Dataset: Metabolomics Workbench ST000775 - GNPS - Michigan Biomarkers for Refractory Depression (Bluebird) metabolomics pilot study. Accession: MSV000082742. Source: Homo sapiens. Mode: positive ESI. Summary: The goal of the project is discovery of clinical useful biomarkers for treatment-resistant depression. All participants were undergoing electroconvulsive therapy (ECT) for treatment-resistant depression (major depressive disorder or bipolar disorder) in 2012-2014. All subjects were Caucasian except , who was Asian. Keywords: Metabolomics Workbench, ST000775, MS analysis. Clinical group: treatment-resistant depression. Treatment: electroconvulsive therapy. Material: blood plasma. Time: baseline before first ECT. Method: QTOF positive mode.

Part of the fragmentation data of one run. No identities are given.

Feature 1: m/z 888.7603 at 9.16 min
MZ        int
195.037   23
259.207   21
261.225   19
571.472   54
573.479   49
574.487   18
575.502   120
577.515   61
588.475   18
589.479   80
590.477   55
591.490   92
592.508   17
593.508   20
597.485   108
599.501   41
600.497   24
601.515   73
603.515   18
614.474   27
615.486   46
830.699   23
835.713   29
853.726   796
871.734   113
888.752   999

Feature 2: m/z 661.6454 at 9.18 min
MZ        int
293.210   47
346.335   48
360.356   86
369.356   33
370.356   38
387.363   28
626.613   999
643.643   20
644.576   20
661.645   285

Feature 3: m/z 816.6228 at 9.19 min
MZ        int
100.114   115
116.969   52
184.074   999
185.077   107
195.036   474
265.186   36
521.559   45
675.665   397
747.502   38
757.524   77
758.561   790
758.595   335
765.536   96
765.556   39
781.722   70
798.554   47
798.693   47
799.743   43
814.092   48

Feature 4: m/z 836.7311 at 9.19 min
MZ        int
184.073   25
253.214   10
517.429   16
521.457   53
523.473   43
537.447   275
543.452   8
545.450   8
547.481   8
549.483   271
551.500   11
562.458   13
563.464   274
565.480   145
575.505   12
577.520   48
579.542   7
591.495   236
593.513   23
619.528   42
653.599   13
716.453   10
777.548   8
777.601   20
801.684   13
819.705   92
834.030   7
836.725   999

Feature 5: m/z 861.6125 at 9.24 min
MZ        int
195.036   458
277.217   44
397.376   50
398.382   48
547.466   52
548.474   42
550.498   87
551.514   38
561.456   113
562.436   49
562.463   93
563.472   51
564.465   102
566.493   59
575.483   44
576.495   71
576.531   54
577.529   41
587.463   117
588.468   301
590.479   86
604.534   73
615.496   47
616.497   98
801.456   66
826.707   56
844.705   688
861.616   999

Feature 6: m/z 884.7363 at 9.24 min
MZ        int
184.074   52
195.038   69
196.040   11
217.020   16
275.201   11
446.359   8
549.487   20
551.502   10
563.496   9
573.482   35
573.541   9
575.484   15
575.506   53
585.449   9
587.480   10
589.490   17
599.502   6
601.556   11
611.468   69
639.496   9
690.578   78
690.611   11
741.593   7
780.611   9
784.587   5
849.694   10
867.698   171
884.734   999

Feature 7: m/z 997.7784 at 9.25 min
MZ        int
59.065    11
417.368   9
429.372   414
430.381   97
445.368   145
488.434   45
504.426   21
803.618   10
915.731   13
937.547   14
937.585   9
937.616   30
939.754   16
997.784   999

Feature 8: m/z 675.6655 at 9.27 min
MZ        int
281.284   22
360.351   390
638.576   39
640.622   999
641.689   44
641.924   21
642.066   46
642.283   106
642.480   49
642.667   46
658.637   55
675.662   81

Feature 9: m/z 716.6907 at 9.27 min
MZ        int
59.063    413
714.391   9
716.688   999

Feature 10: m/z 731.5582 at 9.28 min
MZ        int
74.062    23
117.089   14
133.082   46
171.119   13
178.181   18
184.074   100
195.034   7
243.213   16
257.222   37
367.333   76
368.353   57
369.342   110
369.353   19
369.365   31
370.351   95
370.379   6
537.376   31
640.635   88
696.600   123
731.549   999

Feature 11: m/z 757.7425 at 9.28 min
MZ        int
55.057    11
83.087    24
100.113   441
337.240   98
338.244   61
355.252   13
356.257   11
397.291   9
696.571   11
697.585   260
755.340   12
757.740   999

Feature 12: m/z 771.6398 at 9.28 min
MZ        int
59.063    69
111.112   32
114.093   210
116.964   43
184.072   205
264.270   32
281.277   67
337.238   37
352.217   691
352.239   37
355.255   131
360.351   199
360.367   95
370.218   38
412.269   40
431.289   618
576.576   96
611.877   173
613.895   74
640.604   223
640.632   739
640.654   50
709.544   106
711.510   80
711.558   999
716.563   80
753.566   492
753.702   55

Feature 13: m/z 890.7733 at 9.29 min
MZ        int
261.220   58
573.485   284
575.499   148
577.518   211
590.478   47
591.488   75
592.498   46
593.503   47
599.501   244
601.516   257
602.522   38
603.529   69
837.741   75
855.738   999
873.745   100
890.773   800

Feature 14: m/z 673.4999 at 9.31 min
MZ        int
358.340   174
369.348   24
370.368   21
371.363   26
638.564   33
638.613   999
639.606   29
656.630   42
673.494   26

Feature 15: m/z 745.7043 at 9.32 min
MZ        int
70.067    10
88.077    263
184.072   12
743.336   11
745.704   999

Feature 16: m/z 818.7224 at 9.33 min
MZ        int
100.113   123
184.072   21
337.245   25
338.245   18
338.264   9
339.247   18
507.430   12
521.448   26
535.478   9
538.511   12
696.593   24
696.613   14
697.588   29
698.583   44
698.614   35
756.576   20
756.634   11
757.619   41
758.610   412
759.569   18
759.599   39
760.553   12
760.590   46
782.571   10
782.745   10
800.767   12
801.753   15
818.722   999

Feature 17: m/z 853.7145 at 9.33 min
MZ        int
116.969   49
195.036   999
196.040   158
793.565   41

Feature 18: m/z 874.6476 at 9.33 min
MZ        int
195.036   143
217.018   474
563.493   25
575.473   34
577.506   36
589.489   25
601.525   29
680.621   929
857.718   87
874.646   999

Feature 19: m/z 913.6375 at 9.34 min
MZ        int
116.969   49
195.036   987
277.217   55
278.221   23
551.504   24
575.498   34
576.506   47
589.476   28
590.490   40
591.496   92
592.498   143
599.498   36
600.504   65
601.522   48
602.520   170
604.542   60
613.479   136
614.484   293
615.494   97
616.496   211
625.519   27
626.521   48
639.495   25
640.507   96
640.629   28
878.732   128
896.732   999

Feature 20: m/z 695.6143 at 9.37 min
MZ        int
59.063    34
580.533   999

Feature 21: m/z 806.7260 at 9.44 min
MZ        int
59.064    29
88.077    36
100.115   53
184.074   189
264.262   33
313.269   25
495.437   192
502.488   25
523.469   139
533.408   28
549.506   22
551.484   26
551.508   55
575.494   999
577.517   588
579.539   26
601.503   22
603.537   30
623.505   67
721.490   23
743.457   52
747.449   24
747.493   81
789.656   116
789.740   63
789.760   42

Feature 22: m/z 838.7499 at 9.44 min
MZ        int
257.212   40
285.223   35
337.275   53
517.425   216
519.440   589
521.462   32
523.470   253
537.455   30
539.408   28
541.426   168
543.441   165
545.456   137
551.503   256
565.481   999
567.441   75
571.468   34
593.453   42
593.515   246
595.473   66
597.485   63
599.511   62
621.484   143
623.499   36
761.510   85
773.549   83
791.547   28
803.632   27
821.665   284

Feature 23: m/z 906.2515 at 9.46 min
MZ        int
59.064    57
184.074   24
195.037   12
207.031   13
221.085   52
281.049   63
295.105   23
341.016   64
355.070   136
400.984   9
415.039   11
429.092   185
578.519   11
579.533   18
603.515   17
605.474   27
631.495   10
632.495   12
633.482   20
651.141   12
870.741   15
871.716   12
871.755   27
889.229   11
889.677   26
903.358   9
903.852   16
906.257   999

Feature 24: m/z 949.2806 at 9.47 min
MZ        int
59.062    91
100.110   46
100.120   7
101.122   11
146.984   13
217.018   24
253.084   17
735.566   29
755.595   338
755.632   250
791.636   20
806.559   30
809.648   30
867.645   31
867.699   215
871.591   42
889.431   42
889.559   32
901.397   11
949.283   999

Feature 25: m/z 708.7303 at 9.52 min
MZ        int
59.062    75
59.069    66
97.100    23
161.129   39
247.239   49
277.208   39
287.274   118
295.230   222
305.257   54
340.304   29
341.316   43
367.330   67
367.351   74
369.351   999
370.343   145
370.376   89
386.351   46
411.351   126
435.370   49
673.576   151
673.592   40
673.620   239
673.655   80
690.716   41
691.619   61
708.737   607

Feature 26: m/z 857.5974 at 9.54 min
MZ        int
59.063    47
116.968   43
195.036   770
762.495   53
774.550   26
792.553   42
797.448   16
822.598   21
840.692   19
857.595   999

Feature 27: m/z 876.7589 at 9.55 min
MZ        int
184.075   9
237.083   10
563.499   31
565.518   18
575.484   15
577.484   421
579.505   28
589.469   20
589.514   96
591.498   77
591.551   10
603.528   196
604.554   10
617.508   28
777.738   10
794.633   45
858.783   12
859.687   12
859.739   89
869.715   18
876.760   999

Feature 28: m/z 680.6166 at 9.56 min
MZ        int
147.115   16
161.132   14
179.143   17
233.230   13
243.213   13
277.218   73
295.228   173
369.350   591
439.202   26
495.261   98
551.329   112
607.394   155
662.684   20
663.450   466
663.571   252
680.617   999

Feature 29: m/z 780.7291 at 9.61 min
MZ        int
59.063    999
60.067    65
184.073   84
474.320   42
475.326   53
507.395   39
523.481   36
551.490   59
575.500   94
597.479   168
597.510   44
721.441   82
721.478   213
745.622   321
763.635   80
778.155   39

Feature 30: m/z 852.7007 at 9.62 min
MZ        int
195.037   14
507.436   17
533.464   39
537.484   33
551.504   43
557.455   31
559.462   15
565.472   20
565.501   23
577.512   11
579.496   125
585.496   13
593.505   32
593.530   11
595.476   25
597.485   27
598.499   11
621.496   11
770.636   427
794.581   12
801.635   15
817.640   10
817.667   36
834.755   17
835.674   29
835.715   17
835.763   20
852.703   999

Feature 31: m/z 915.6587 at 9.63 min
MZ        int
116.968   53
195.036   999
303.228   39
569.453   47
570.457   57
570.476   55
577.509   137
578.515   243
596.470   50
596.490   38
600.502   37
601.527   57
602.519   78
603.547   76
604.536   183
614.471   33
614.497   70
615.492   163
616.498   210
617.535   40
618.510   83
627.541   35
628.530   33
641.511   41
642.517   160
769.616   35
880.747   124
898.753   775

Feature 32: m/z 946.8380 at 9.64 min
MZ        int
100.112   33
502.363   5
911.783   9
943.743   6
946.832   999

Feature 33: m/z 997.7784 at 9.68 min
MZ        int
167.070   26
184.076   43
195.036   83
196.040   33
289.291   25
305.206   22
307.300   31
319.234   18
385.357   22
403.352   42
417.390   23
427.348   29
428.364   18
429.366   101
429.397   26
430.378   50
431.378   18
445.368   769
446.369   83
485.410   24
485.422   18
503.417   143
915.674   80
921.703   80
939.683   19
939.729   72
953.685   27
997.790   999

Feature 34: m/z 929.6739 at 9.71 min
MZ        int
59.063    40
116.970   44
134.983   20
195.035   901
468.360   23
485.359   217
583.445   23
592.542   23
617.513   67
629.487   20
630.464   34
656.490   63
818.505   34
822.650   25
832.576   23
847.663   128
850.535   39
869.612   32
871.677   129
885.674   20
894.615   22
912.677   28
912.776   51
929.686   999

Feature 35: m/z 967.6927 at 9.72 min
MZ        int
116.968   53
195.037   999
621.486   30
622.495   54
648.509   40
822.658   22

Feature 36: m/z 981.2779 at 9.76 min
MZ        int
195.034   30
221.084   23
281.049   53
282.050   24
341.019   22
355.071   46
356.067   30
415.036   16
428.370   21
429.090   46
429.368   41
430.084   49
503.111   31
504.107   59
786.579   20
787.608   86
795.639   20
821.665   17
822.657   20
823.645   20
871.682   76
899.718   22
921.679   24
937.621   17
963.734   21
963.825   15
964.726   22
981.275   999

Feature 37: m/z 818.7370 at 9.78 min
MZ        int
261.223   94
262.227   97
517.419   89
518.427   254
519.435   458
520.444   457
521.452   855
522.460   999
523.462   943
543.444   87
544.445   307
545.451   443
546.458   323
547.463   433
548.478   77
549.481   111
571.473   93
572.474   291
573.479   537
574.491   238
575.491   404
577.513   69
599.503   101
600.500   361
601.509   564
603.526   98
783.678   173
801.686   857

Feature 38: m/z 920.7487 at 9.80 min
MZ        int
195.036   202
467.373   97
493.391   79
573.487   120
575.514   165
577.510   262
579.530   79
593.512   88
597.483   126
598.490   104
601.517   654
603.534   999
604.535   331
605.547   813
619.530   385
620.532   581
621.537   969
622.490   103
623.501   121
624.509   78
625.506   161
631.569   152
647.545   122
860.610   142
885.782   857
903.753   520
903.808   153
917.812   116

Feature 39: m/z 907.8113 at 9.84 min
MZ        int
59.063    430
429.372   379
430.380   231
445.367   70
488.432   129
493.422   44
592.542   36
608.535   42
634.541   51
745.629   41
822.671   245
847.632   999
848.638   82
849.697   47
889.731   43
904.816   55

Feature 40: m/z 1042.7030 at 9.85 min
MZ        int
195.037   34
847.678   98
848.676   999
924.674   29
924.744   27
943.689   41
943.714   25
1042.707  127

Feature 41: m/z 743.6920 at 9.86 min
MZ        int
185.072   39
193.012   25
240.237   25
440.378   47
441.370   59
441.400   41
442.380   30
442.396   25
467.414   164
468.409   609
469.411   999
470.418   753
495.439   25
496.448   230
496.497   32
497.444   269
498.454   215
524.466   32
524.486   47
525.477   250
526.480   268
551.494   38
552.509   217
553.516   358
554.511   481
582.517   27
582.551   75
741.250   33

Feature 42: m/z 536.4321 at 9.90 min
MZ        int
119.085   27
133.103   23
133.122   18
145.100   34
147.067   21
157.100   43
159.116   24
171.118   17
173.138   43
175.153   27
177.162   28
183.114   36
185.128   38
197.134   42
201.168   20
209.133   50
223.144   27
227.179   21
241.201   24
267.213   21
281.056   124
305.234   18
388.305   31
413.325   21
444.374   365
503.107   46
519.151   39
536.440   999

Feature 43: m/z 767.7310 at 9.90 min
MZ        int
465.394   38
466.398   59
467.409   454
468.413   677
493.424   581
494.428   999
495.440   141
496.444   252
521.455   173
522.459   368
523.471   64
524.475   144
549.488   125
550.490   356
551.501   32
552.504   110
577.518   260
578.522   828
606.552   42
750.662   46
765.232   25

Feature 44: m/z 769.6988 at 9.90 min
MZ        int
466.392   15
467.411   34
468.409   93
469.417   136
470.421   69
493.427   37
494.428   125
495.430   217
496.439   152
497.446   46
498.448   25
522.455   29
523.461   60
524.470   69
525.481   25
526.488   10
550.493   27
551.493   44
552.499   61
553.512   15
554.512   14
577.525   12
578.519   56
579.529   92
580.529   149
752.661   10
767.228   11
769.699   999

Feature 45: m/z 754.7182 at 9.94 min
MZ        int
453.394   41
467.408   251
481.425   999
495.440   735
509.455   783
523.468   199
537.487   561
551.502   141
565.517   195

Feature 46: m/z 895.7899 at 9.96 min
MZ        int
243.211   31
259.207   26
261.222   56
262.227   25
263.238   28
337.274   68
338.278   37
339.291   37
547.472   60
548.474   106
572.473   32
573.487   142
574.491   227
576.507   39
595.471   188
596.476   332
597.488   486
598.491   903
599.503   521
600.506   933
601.518   151
602.522   290
623.502   69
624.507   155
650.519   91
860.720   131
878.729   999
892.883   67

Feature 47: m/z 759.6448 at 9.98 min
MZ        int
124.998   9
184.073   170
185.077   17
371.063   9
372.048   10
503.401   18
509.443   6
509.476   5
517.437   6
757.204   8
757.257   6
759.642   999

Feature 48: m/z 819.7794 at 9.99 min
MZ        int
261.222   44
263.237   61
264.241   33
285.242   32
313.274   32
519.440   388
520.444   618
521.455   747
522.458   999
523.471   245
524.474   422
545.456   514
546.458   862
547.471   388
548.474   697
549.485   80
550.490   167
573.487   413
574.489   799
575.502   301
576.505   610
578.517   45
601.518   242
602.521   626
604.537   70
784.688   130
802.698   428
817.096   74

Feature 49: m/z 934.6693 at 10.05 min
MZ        int
587.493   43
588.493   32
588.517   84
589.504   71
603.526   37
604.549   48
613.479   21
614.486   21
635.505   21
640.496   34
648.517   26
651.537   24
849.681   999
852.680   27
852.716   49
875.622   22
876.672   21
876.717   140
890.693   50
916.837   46
917.730   61
934.670   900

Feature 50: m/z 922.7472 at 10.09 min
MZ        int
337.274   71
338.276   57
339.288   78
340.292   64
573.488   90
574.490   252
575.496   332
576.507   361
577.510   296
599.494   277
600.507   560
601.510   768
602.519   512
603.527   558
621.485   71
622.484   284
623.493   371
624.507   302
625.511   399
626.518   271
627.523   335
648.508   112
649.510   266
650.513   75
651.526   109
887.734   57
905.745   999
919.813   73

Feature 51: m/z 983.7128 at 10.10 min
MZ        int
116.968   22
195.037   260
446.378   20
623.508   23
625.525   38
635.480   23
638.523   42
789.645   60
800.689   29
849.691   51
876.674   33
876.717   45
901.713   999
925.723   104
939.702   24
951.801   31
983.715   532
